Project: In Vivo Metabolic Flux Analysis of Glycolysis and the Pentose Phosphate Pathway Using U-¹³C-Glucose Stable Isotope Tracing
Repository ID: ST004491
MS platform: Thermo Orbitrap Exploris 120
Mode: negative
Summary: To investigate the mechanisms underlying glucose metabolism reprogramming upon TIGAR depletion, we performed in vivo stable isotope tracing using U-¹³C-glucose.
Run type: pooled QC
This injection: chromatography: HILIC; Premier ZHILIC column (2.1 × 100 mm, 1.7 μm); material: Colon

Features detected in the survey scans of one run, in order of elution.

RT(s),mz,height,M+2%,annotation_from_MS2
20,165.041,1.4e6,8,
21,374.245,1.8e7,3,
21,389.291,4.7e6,-,
21,205.160,1.8e6,-,
21,297.047,1.5e6,-,
21,373.045,1.4e6,-,
21,301.166,7.9e5,-,
21,313.078,5.6e5,-,
21,225.008,5.3e5,-,
21,298.047,3.3e5,-,
21,388.155,3.3e5,-,
21,277.166,3.2e5,-,
21,359.296,4.2e6,-,
21,339.200,1.7e6,-,
21,337.311,1.5e6,-,
21,221.155,1.5e6,-,
21,311.296,1.4e6,-,
21,335.296,1.2e6,-,
21,233.155,1.1e6,-,
21,250.145,7.4e5,-,
21,365.342,6.7e5,-,
21,363.327,5.8e5,-,
21,339.327,5.5e5,-,
21,361.312,5.2e5,-,
21,371.066,5.1e5,-,
21,367.321,3.7e5,-,
21,309.280,7.7e6,-,
21,357.280,4.9e6,-,
21,333.280,3.7e6,-,
21,355.264,2.9e6,-,
21,297.280,9.4e5,-,
21,225.025,8.9e5,-,
21,211.134,4.5e5,-,
22,331.264,7.8e7,2,
22,283.264,6.9e7,2,
22,329.249,4.1e7,-,
22,307.264,1.8e7,3,
22,223.028,8.6e6,-,
22,239.060,2.0e6,-,
22,295.264,1.9e6,-,
22,224.027,1.1e6,-,
22,353.306,5.4e5,-,
22,305.249,1.6e8,2,
22,269.249,2.5e6,-,
22,325.184,2.3e6,-,
22,229.196,1.5e6,-,
22,381.337,8.5e5,-,
22,339.291,7.7e5,-,
22,374.045,5.3e5,-,
22,319.264,5.2e5,-,
22,341.306,4.4e5,-,
22,298.129,3.3e5,-,
22,281.249,2.9e8,7,
22,303.233,2.5e8,-,C20H32O2 [M-H]-
22,327.233,1.5e8,-,
22,202.079,9.5e6,-,
22,201.071,2.5e6,30,
22,265.148,2.2e6,-,
22,191.180,1.0e6,-,
22,335.110,1.0e6,-,
22,363.252,7.1e5,-,
22,267.114,6.6e5,-,
22,249.150,6.1e5,-,
22,286.262,6.0e5,-,
22,177.165,4.8e5,-,
22,379.225,4.3e5,-,
22,355.322,3.8e5,-,
23,279.233,2.5e8,1,
23,255.233,1.6e8,1,
23,203.087,6.8e6,-,
23,301.217,6.1e6,-,
23,267.233,4.0e6,-,
23,259.243,3.9e6,-,
23,311.168,2.1e6,-,C17H27O3S-
23,388.253,1.8e6,-,
23,390.268,1.3e6,-,
23,205.196,7.0e5,-,
23,293.249,6.8e5,-,
23,291.233,5.1e5,-,
23,325.217,4.0e5,-,
23,342.247,3.6e5,-,
23,341.270,3.5e5,-,
23,277.217,1.3e7,12,
23,297.153,9.5e5,-,
23,325.275,6.8e5,-,
23,289.181,4.9e5,-,
23,265.217,4.7e5,-,
24,253.217,3.3e7,-,
24,241.217,4.9e6,-,
24,299.026,2.0e6,-,
24,251.202,1.6e6,-,
24,386.237,1.0e6,-,
24,307.191,8.0e5,-,
24,299.202,5.6e5,-,
24,271.228,4.7e6,-,C16H31O3-
24,362.237,1.5e6,-,
24,249.186,1.2e6,-,
24,337.237,5.9e5,-,
24,313.275,5.7e5,-,
24,347.259,4.9e5,-,
24,385.236,4.4e5,-,
25,227.202,1.8e7,2,
25,319.228,3.9e6,-,
25,225.186,2.8e6,-,
25,297.243,2.7e6,-,
25,299.259,2.5e6,-,
25,321.244,1.4e6,-,
25,361.236,7.4e5,-,
25,343.227,6.5e5,-,
25,239.202,4.9e5,-,
25,311.259,4.5e5,-,
25,213.186,8.7e5,-,
25,195.139,6.4e5,-,
25,317.212,4.2e5,-,
25,323.259,3.7e5,-,
25,295.228,3.7e6,-,
25,269.212,3.1e6,-,
25,223.170,3.0e6,-,
25,171.139,2.9e6,-,
25,293.212,7.6e5,-,
25,377.070,7.4e5,-,
25,270.135,4.5e5,-,
26,199.170,3.3e6,-,
26,269.131,1.2e6,-,
26,225.072,8.0e5,-,
26,249.153,7.4e5,-,
26,281.212,7.2e5,-,
26,285.243,6.5e5,-,
26,255.196,3.4e5,-,
27,279.197,4.0e6,-,
27,185.155,9.6e5,-,
27,197.155,9.5e5,-,
27,267.197,6.4e5,-,
27,311.223,5.0e5,-,
27,248.133,7.3e5,-,
27,375.290,6.6e5,-,
27,214.099,5.7e5,-,
27,243.196,5.4e5,-,
27,187.088,4.4e5,-,
28,241.073,2.9e6,-,
28,241.181,1.6e6,-,
28,225.008,1.5e6,-,
28,199.007,6.2e5,-,
29,293.176,3.2e6,2,
29,215.002,1.7e6,-,C8H7O5S-
29,236.105,1.3e6,-,
29,230.997,7.4e5,-,
29,221.155,6.8e5,-,
29,313.238,5.5e5,-,
29,309.171,4.3e5,-,
29,239.165,1.7e6,-,
29,300.102,3.7e5,-,
30,269.139,6.3e5,-,
30,167.020,3.5e5,-,
30,333.207,2.8e6,2,
30,215.165,7.4e5,-,
30,220.101,3.4e5,-,
31,187.007,1.1e7,4,
31,157.123,4.1e6,-,
31,213.150,1.4e6,-,
31,253.047,3.2e5,-,
32,277.123,3.5e5,-,
32,209.155,3.3e6,-,
32,253.144,1.8e6,-,
32,206.086,1.8e6,-,C8H16NO3S-
32,389.270,1.8e6,-,
32,353.233,1.3e6,-,
32,329.233,1.1e6,-,
32,233.118,9.1e5,-,
32,199.134,5.3e5,-,C11H19O3-
32,203.082,5.0e5,-,
32,165.092,5.0e5,-,
32,375.034,4.3e5,16,
32,335.223,4.1e5,-,
32,360.196,3.9e5,-,
32,274.112,3.8e5,-,
32,391.285,3.6e7,4,
32,172.991,2.0e7,4,C6H6O4S [M-H]-
32,351.218,3.2e6,-,C20H31O5-
32,315.197,2.2e6,-,
32,221.082,1.0e6,-,
32,296.082,9.1e5,-,
32,369.228,5.0e5,-,
32,271.207,4.7e5,-,
32,329.190,4.1e5,-,
32,177.092,3.6e5,-,
33,383.244,1.2e6,-,
34,188.039,4.2e6,4,C7H10NO3S-
34,242.176,1.6e6,-,C13H24NO3-
36,188.986,2.9e6,5,C6H5O5S-
41,241.083,9.3e5,2,
43,239.031,4.1e5,-,
46,200.014,4.2e5,5,C6H6N3O3S-
50,217.018,3.3e5,6,
51,233.013,3.3e5,4,
52,227.067,6.1e5,2,
55,223.036,1.2e6,1,
55,233.013,5.1e5,4,C8H9O6S-
59,257.078,6.7e5,2,
59,212.002,1.0e6,4,
60,369.228,5.6e5,-,
60,172.958,3.6e5,-,
61,154.947,5.4e5,-,
61,236.992,3.1e5,-,
65,183.066,3.3e6,1,
67,266.089,6.3e6,1,
67,302.066,3.5e6,33,
67,326.111,1.5e6,2,
67,366.015,4.9e5,4,
77,243.062,4.3e7,1,
77,279.039,1.0e7,32,
77,200.056,8.7e6,1,C8H10NO5-
77,152.035,1.6e6,6,C7H6NO3-
77,153.031,1.3e6,1,
77,325.053,1.2e6,13,
77,325.065,6.8e5,-,
77,228.051,6.3e5,-,
77,202.079,3.5e5,-,
77,306.058,2.3e6,3,
78,150.023,1.6e6,8,C4H8NO3S-
79,194.013,5.0e6,-,C5H8NO5S-
79,210.008,1.4e6,4,
79,379.101,5.3e5,-,
79,342.987,5.1e5,-,
80,293.052,1.7e6,-,
80,217.022,1.6e6,13,
80,234.957,9.8e5,-,
80,309.026,5.6e5,8,
80,220.009,5.1e5,-,
82,202.072,1.2e6,1,
82,238.049,3.7e5,36,
83,154.948,7.4e5,-,
83,172.958,4.1e5,8,
90,226.996,6.6e5,36,
90,290.945,4.2e5,-,
91,334.978,4.5e5,-,
92,209.949,1.6e7,14,
92,243.899,1.4e7,-,
92,198.904,8.6e6,-,
92,244.897,5.8e6,4,
92,245.895,5.5e6,-,
92,152.911,1.2e6,-,
92,197.906,6.5e5,-,
92,206.975,5.2e5,13,
92,171.885,4.9e5,-,
92,225.927,1.4e6,-,
92,247.892,7.6e5,-,
93,254.015,4.9e5,-,
95,226.996,7.2e5,35,
95,173.009,5.5e5,-,Dehydroascorbic acid; C6H6O6 [M-H]-
95,290.945,4.0e5,2,
98,235.974,3.8e5,-,
100,217.003,1.0e6,1,
100,234.976,4.3e5,-,
101,180.034,3.7e5,5,
102,247.996,5.5e5,4,
103,163.018,6.6e6,5,C4H7N2O3S-
103,349.026,7.4e5,8,
106,151.026,2.3e7,-,
106,325.041,8.5e5,1,
106,250.951,7.9e5,-,
106,152.023,3.9e5,-,
106,236.004,3.3e5,-,
108,283.068,4.4e5,-,
108,349.076,3.6e5,2,
110,267.073,3.8e7,1,
110,352.051,6.3e5,3,
110,330.069,4.3e5,-,
110,377.071,3.7e5,3,
118,164.072,5.0e6,-,
118,306.083,6.4e5,15,
118,246.075,3.2e5,-,
124,283.082,4.2e5,-,
126,364.282,4.0e6,2,
126,293.208,3.8e5,-,
126,288.077,3.6e5,-,
126,304.104,3.4e5,-,
126,272.099,1.2e6,14,
126,283.164,1.0e6,2,
126,294.156,7.0e5,2,
126,212.090,6.8e5,-,
126,343.172,4.4e5,13,
128,243.062,2.8e6,1,
128,153.031,1.2e6,1,
129,163.061,7.6e5,1,C6H11O5-
130,166.018,4.1e5,-,C4H8NO4S-
130,226.996,3.8e5,34,
130,189.034,3.5e5,-,
131,155.046,3.6e5,-,C6H7N2O3-
133,243.018,4.5e5,4,
133,242.078,1.2e6,1,
133,190.018,3.4e5,-,
134,345.095,5.0e5,-,
136,166.018,8.2e6,4,
137,203.083,2.4e6,1,
137,272.099,7.9e5,13,
138,196.029,5.4e5,4,C5H10NO5S-
139,178.018,1.8e6,4,C5H8NO4S-
139,157.037,8.1e5,-,
143,256.059,3.2e5,33,
144,194.906,3.0e5,-,
147,191.020,4.1e5,-,C6H7O7-
148,222.098,1.1e6,2,C8H16NO6-
148,258.075,8.1e5,35,
148,282.084,2.1e6,1,
149,152.002,3.1e7,5,C3H6NO4S-
150,236.980,4.5e5,4,
151,290.055,6.0e5,17,
154,201.026,4.7e6,14,
154,343.037,3.1e5,28,
154,194.906,3.4e5,-,
156,218.103,4.5e6,1,
157,201.057,1.1e6,2,
157,187.042,2.5e7,1,
157,186.046,6.4e6,26,
157,221.012,4.2e6,3,
157,291.057,1.8e6,15,
157,201.038,1.4e6,1,
157,261.047,8.9e5,14,
157,243.968,4.1e5,-,
157,293.033,3.3e5,-,
159,175.025,9.9e5,1,C6H7O6-
160,254.982,5.1e6,5,C6H7O9S-
160,171.015,1.4e6,10,
161,171.947,4.3e5,3,
162,222.098,6.4e5,-,
162,258.075,4.5e5,33,
170,258.083,4.4e5,14,
170,243.018,3.9e5,5,
171,300.039,4.7e5,4,
175,256.059,4.5e5,35,
176,206.046,1.7e6,-,
176,328.045,6.2e5,2,
176,162.056,5.8e5,-,
176,154.947,3.9e5,-,
177,296.008,5.0e5,4,
178,189.040,6.4e6,1,C7H9O6-
178,174.017,6.2e5,2,
179,350.109,5.2e5,3,
184,180.067,3.8e6,-,
184,163.040,3.6e5,-,
185,202.049,3.5e5,-,
185,265.044,3.3e5,-,
185,262.070,3.1e5,-,
188,217.003,7.9e5,-,
190,360.071,5.9e5,2,
191,181.071,4.7e5,-,C6H14O6 [M-H]-
193,182.930,2.2e6,51,
193,209.949,1.8e6,14,
193,226.996,1.3e6,37,
193,197.808,9.2e5,-,
193,195.811,7.3e5,-,
193,170.833,7.3e5,56,
193,189.861,6.7e5,-,
193,191.858,5.5e5,-,
193,217.048,5.3e5,37,
193,199.805,4.5e5,-,
193,153.869,5.8e5,59,
193,200.806,4.9e5,-,
194,164.839,1.4e7,-,
194,163.840,1.2e7,-,
194,165.837,1.1e7,-,
194,162.843,1.1e7,-,
194,166.836,7.6e6,-,
194,167.834,3.8e6,11,
194,217.083,2.5e6,1,
194,194.906,1.9e6,-,
194,155.911,1.6e6,82,
194,180.860,4.3e5,-,
194,350.109,4.1e5,-,
194,202.079,3.6e5,-,
194,198.809,3.5e5,-,
194,159.906,3.5e5,-,
194,199.072,3.4e5,28,
194,178.859,3.2e5,-,
194,215.033,9.1e5,35,
194,160.842,4.9e5,-,
195,359.125,4.4e5,-,
195,322.114,1.6e6,2,C12H20NO9-
196,337.044,2.2e6,2,
197,198.954,9.2e5,-,
200,302.055,6.4e5,5,
200,158.939,4.4e5,-,
201,258.921,1.4e6,-,
201,276.932,1.1e6,-,
201,338.989,3.9e5,-,
201,257.925,3.2e5,-,
201,312.908,5.6e5,39,
201,343.051,3.3e5,-,
202,275.054,3.0e6,35,
202,194.906,2.8e6,-,
202,239.077,2.2e6,2,
202,168.832,2.0e6,-,
202,232.925,1.3e6,-,
202,155.911,1.2e6,78,
202,306.076,5.5e5,-,
202,195.906,4.7e5,-,
202,191.020,4.4e5,-,Citric acid; C6H8O7 [M-H]-
202,200.806,3.7e5,-,
202,196.028,3.7e5,-,
